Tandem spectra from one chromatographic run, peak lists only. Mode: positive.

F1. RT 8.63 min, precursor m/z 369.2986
159.119 | 58
237.109 | 59
268.265 | 52
283.267 | 56
369.299 | 1000

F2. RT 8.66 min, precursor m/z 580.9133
389.251 | 522
578.403 | 497
578.587 | 510
578.666 | 1000
579.364 | 548

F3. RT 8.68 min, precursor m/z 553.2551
140.904 | 31
196.866 | 24
197.080 | 24
298.346 | 25
419.188 | 63
471.368 | 83
472.366 | 44
550.630 | 1000
551.633 | 499
553.256 | 818

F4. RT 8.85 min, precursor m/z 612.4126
237.114 | 25
251.092 | 37
283.263 | 52
284.269 | 29
311.296 | 33
395.280 | 25
609.339 | 49
610.356 | 44
612.412 | 1000

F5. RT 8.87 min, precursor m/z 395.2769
158.992 | 104
170.993 | 103
173.009 | 176
174.989 | 205
185.012 | 144
189.003 | 273
199.000 | 109
201.148 | 157
209.077 | 139
395.276 | 1000

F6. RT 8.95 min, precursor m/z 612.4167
205.082 | 43
228.087 | 22
251.089 | 26
283.263 | 37
308.149 | 34
447.292 | 24
469.355 | 23
609.343 | 51
610.348 | 29
612.413 | 1000

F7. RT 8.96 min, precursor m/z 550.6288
223.065 | 74
225.045 | 35
266.998 | 27
281.052 | 33
285.011 | 35
298.348 | 37
299.062 | 48
355.069 | 81
489.320 | 26
550.630 | 1000

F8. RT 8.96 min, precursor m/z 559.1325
137.056 | 16
224.063 | 17
225.059 | 53
227.037 | 21
268.996 | 18
287.010 | 26
299.061 | 24
355.066 | 34
357.066 | 56
559.131 | 1000

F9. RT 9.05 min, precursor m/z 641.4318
80.951 | 37
153.005 | 38
283.262 | 240
311.296 | 208
312.304 | 49
607.391 | 37
638.603 | 42
639.391 | 63
639.619 | 34
641.436 | 1000

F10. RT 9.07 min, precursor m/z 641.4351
197.078 | 22
227.128 | 21
283.262 | 116
311.294 | 87
312.292 | 20
641.436 | 1000

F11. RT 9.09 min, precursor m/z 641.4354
137.055 | 13
196.865 | 17
261.079 | 9
283.263 | 45
284.266 | 14
311.295 | 62
447.297 | 12
638.603 | 9
639.608 | 15
641.435 | 1000

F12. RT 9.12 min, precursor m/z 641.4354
283.263 | 33
284.266 | 17
311.292 | 24
312.296 | 18
351.181 | 8
391.303 | 7
447.303 | 8
564.386 | 7
638.610 | 11
641.436 | 1000

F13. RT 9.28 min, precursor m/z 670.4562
123.042 | 31
179.068 | 28
196.867 | 19
283.264 | 40
311.294 | 66
312.300 | 51
668.615 | 26
670.457 | 1000

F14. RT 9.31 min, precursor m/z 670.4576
209.074 | 10
283.264 | 22
311.296 | 43
312.301 | 13
349.198 | 11
447.287 | 11
668.641 | 11
670.456 | 1000

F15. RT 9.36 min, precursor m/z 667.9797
117.090 | 163
223.095 | 156
237.107 | 136
254.820 | 151
283.263 | 304
311.295 | 1000
312.299 | 337
665.429 | 155

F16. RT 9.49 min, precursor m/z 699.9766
123.041 | 120
137.058 | 53
181.082 | 56
209.078 | 55
211.095 | 70
223.093 | 76
255.112 | 54
307.163 | 56
311.295 | 68
699.977 | 1000

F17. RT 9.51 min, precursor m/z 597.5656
123.043 | 157
137.058 | 151
209.082 | 64
223.093 | 71
267.116 | 80
345.285 | 65
579.554 | 101
595.275 | 98
595.344 | 91
597.566 | 1000

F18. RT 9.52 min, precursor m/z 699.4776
123.042 | 40
197.080 | 25
221.112 | 19
279.124 | 15
293.141 | 15
311.295 | 14
329.158 | 13
381.184 | 16
696.649 | 16
699.476 | 1000

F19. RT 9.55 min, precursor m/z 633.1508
223.063 | 49
224.065 | 30
225.057 | 38
285.010 | 31
287.008 | 37
355.072 | 88
356.072 | 67
357.068 | 112
373.101 | 36
633.151 | 1000

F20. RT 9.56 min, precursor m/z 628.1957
223.064 | 482
225.044 | 224
267.000 | 123
281.052 | 195
285.010 | 301
299.062 | 389
355.070 | 1000
356.071 | 299
357.069 | 206
359.028 | 138

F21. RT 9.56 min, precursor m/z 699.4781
184.889 | 19
311.292 | 36
313.200 | 19
355.072 | 24
384.327 | 165
385.331 | 28
401.355 | 104
505.343 | 25
665.603 | 127
699.475 | 1000

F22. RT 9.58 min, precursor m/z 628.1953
73.047 | 182
223.063 | 536
225.043 | 244
267.000 | 206
281.050 | 234
285.011 | 372
299.064 | 221
355.070 | 1000
356.070 | 315
357.069 | 221

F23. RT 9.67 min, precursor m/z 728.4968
184.886 | 48
327.146 | 42
728.497 | 1000

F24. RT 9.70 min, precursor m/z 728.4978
242.848 | 27
284.817 | 22
447.286 | 23
728.498 | 1000

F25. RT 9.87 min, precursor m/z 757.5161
284.809 | 55
757.517 | 1000

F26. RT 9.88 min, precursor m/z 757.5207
284.810 | 39
329.158 | 57
342.774 | 42
369.204 | 43
757.520 | 1000

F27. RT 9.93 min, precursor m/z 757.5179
137.056 | 33
237.111 | 27
254.824 | 24
284.817 | 20
757.519 | 1000

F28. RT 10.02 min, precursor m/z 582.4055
197.078 | 90
299.132 | 55
323.137 | 38
558.020 | 37
579.309 | 50
579.672 | 111
582.402 | 1000

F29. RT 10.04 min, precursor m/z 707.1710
223.065 | 51
299.065 | 38
301.060 | 26
343.015 | 37
355.073 | 57
356.068 | 59
357.069 | 88
358.072 | 29
359.027 | 24
707.169 | 1000

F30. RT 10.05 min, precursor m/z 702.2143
223.064 | 427
281.052 | 200
285.011 | 220
299.063 | 365
355.070 | 1000
356.071 | 331
357.069 | 210
359.029 | 390
371.102 | 253
429.088 | 250

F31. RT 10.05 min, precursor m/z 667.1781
149.045 | 209
225.042 | 214
239.094 | 225
299.062 | 237
311.298 | 210
341.019 | 492
355.070 | 330
359.029 | 1000
360.031 | 327
429.085 | 259

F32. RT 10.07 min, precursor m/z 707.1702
223.062 | 47
224.061 | 27
225.056 | 34
299.063 | 48
355.070 | 76
356.074 | 62
357.067 | 103
358.071 | 26
361.025 | 47
707.170 | 1000

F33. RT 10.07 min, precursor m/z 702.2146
223.064 | 469
225.042 | 194
281.051 | 278
299.063 | 427
341.017 | 214
355.070 | 1000
356.070 | 305
359.028 | 423
371.102 | 235
429.087 | 272

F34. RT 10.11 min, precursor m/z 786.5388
80.949 | 43
137.056 | 48
253.103 | 42
284.815 | 59
342.775 | 56
786.541 | 1000

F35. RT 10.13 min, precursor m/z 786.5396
209.080 | 35
284.814 | 112
786.545 | 1000

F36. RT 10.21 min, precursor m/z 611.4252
80.951 | 46
181.085 | 43
197.075 | 41
283.261 | 67
284.816 | 68
291.159 | 39
609.338 | 76
609.471 | 33
611.422 | 1000

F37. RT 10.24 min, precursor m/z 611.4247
123.041 | 33
179.069 | 41
197.079 | 71
211.096 | 34
223.097 | 33
279.118 | 36
283.263 | 59
342.768 | 41
609.357 | 57
611.424 | 1000

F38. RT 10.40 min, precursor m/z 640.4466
123.042 | 106
137.058 | 60
140.070 | 48
190.901 | 51
197.077 | 85
211.095 | 54
283.265 | 234
284.812 | 66
311.293 | 182
640.444 | 1000

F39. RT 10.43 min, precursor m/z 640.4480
123.041 | 54
138.908 | 31
209.078 | 28
283.265 | 121
311.293 | 96
312.300 | 35
637.405 | 37
638.407 | 35
638.604 | 32
640.444 | 1000

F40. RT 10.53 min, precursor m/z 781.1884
223.063 | 53
281.052 | 24
299.061 | 40
300.063 | 28
355.071 | 86
356.073 | 62
357.069 | 119
359.029 | 43
373.102 | 25
781.188 | 1000

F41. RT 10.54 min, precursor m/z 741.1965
149.045 | 435
221.085 | 368
239.094 | 338
281.051 | 588
299.063 | 1000
300.064 | 299
341.019 | 259
355.069 | 257
359.029 | 466
415.039 | 339

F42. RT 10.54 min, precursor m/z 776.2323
223.064 | 493
281.052 | 394
285.010 | 300
299.062 | 442
341.019 | 279
355.070 | 1000
356.072 | 458
357.069 | 282
359.030 | 444
371.101 | 547

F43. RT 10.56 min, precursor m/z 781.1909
73.046 | 44
223.065 | 90
267.001 | 42
299.059 | 42
355.071 | 109
356.071 | 87
357.070 | 56
361.026 | 47
431.089 | 48
781.189 | 1000

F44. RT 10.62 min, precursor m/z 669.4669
123.040 | 62
195.099 | 61
209.081 | 62
237.109 | 71
251.121 | 64
284.814 | 115
311.295 | 80
312.298 | 54
667.407 | 56
669.464 | 1000

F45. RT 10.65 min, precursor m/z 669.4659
137.057 | 39
193.085 | 56
225.043 | 41
283.261 | 36
284.816 | 62
295.153 | 38
311.143 | 45
311.297 | 73
327.138 | 40
669.466 | 1000

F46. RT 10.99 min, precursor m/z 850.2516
223.065 | 171
281.051 | 184
299.061 | 265
341.018 | 187
355.069 | 1000
356.072 | 406
357.070 | 166
359.028 | 216
371.100 | 305
429.087 | 280

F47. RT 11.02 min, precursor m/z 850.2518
223.064 | 208
281.053 | 222
299.060 | 365
355.069 | 1000
356.071 | 366
357.070 | 136
359.030 | 347
371.101 | 414
372.103 | 173
429.092 | 183

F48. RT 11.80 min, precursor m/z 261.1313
164.108 | 66
189.091 | 62
192.873 | 51
259.113 | 57
261.130 | 1000

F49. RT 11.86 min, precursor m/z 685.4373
685.437 | 1000

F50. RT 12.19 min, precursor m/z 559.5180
90.975 | 32
95.086 | 35
107.966 | 50
123.042 | 86
177.086 | 34
235.131 | 42
255.123 | 44
269.136 | 42
557.423 | 51
559.519 | 1000

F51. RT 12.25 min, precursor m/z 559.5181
123.044 | 145
163.075 | 38
177.087 | 37
181.082 | 80
223.096 | 39
237.109 | 42
293.170 | 40
557.415 | 41
557.490 | 55
559.518 | 1000

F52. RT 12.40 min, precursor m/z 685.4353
123.041 | 193
195.099 | 95
197.077 | 102
209.078 | 68
221.114 | 82
223.100 | 72
237.106 | 76
255.117 | 80
309.132 | 141
685.438 | 1000

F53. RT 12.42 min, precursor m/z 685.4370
103.012 | 104
123.044 | 73
181.082 | 96
193.086 | 80
195.100 | 110
223.094 | 100
237.110 | 86
271.116 | 72
683.439 | 157
685.438 | 1000

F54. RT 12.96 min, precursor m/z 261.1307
189.099 | 64
259.113 | 48
261.132 | 1000

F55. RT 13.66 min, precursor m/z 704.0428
602.043 | 41
644.011 | 1000
645.020 | 144

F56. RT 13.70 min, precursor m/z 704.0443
622.032 | 44
644.011 | 1000
645.019 | 157
685.997 | 34

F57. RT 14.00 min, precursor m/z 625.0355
393.970 | 21
455.988 | 22
475.994 | 22
477.989 | 42
540.006 | 111
558.017 | 34
622.029 | 1000
623.031 | 170

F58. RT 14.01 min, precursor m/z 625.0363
393.971 | 23
455.987 | 22
475.993 | 28
477.990 | 48
540.006 | 122
558.017 | 41
622.029 | 1000
623.031 | 179

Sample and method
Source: Homo sapiens
Acquired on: maXis
Preparation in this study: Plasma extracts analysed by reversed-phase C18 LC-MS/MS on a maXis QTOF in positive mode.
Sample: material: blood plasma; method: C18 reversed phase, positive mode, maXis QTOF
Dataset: ONR - Human-Plasma - QTOF
Tags: human, plasma
Accession: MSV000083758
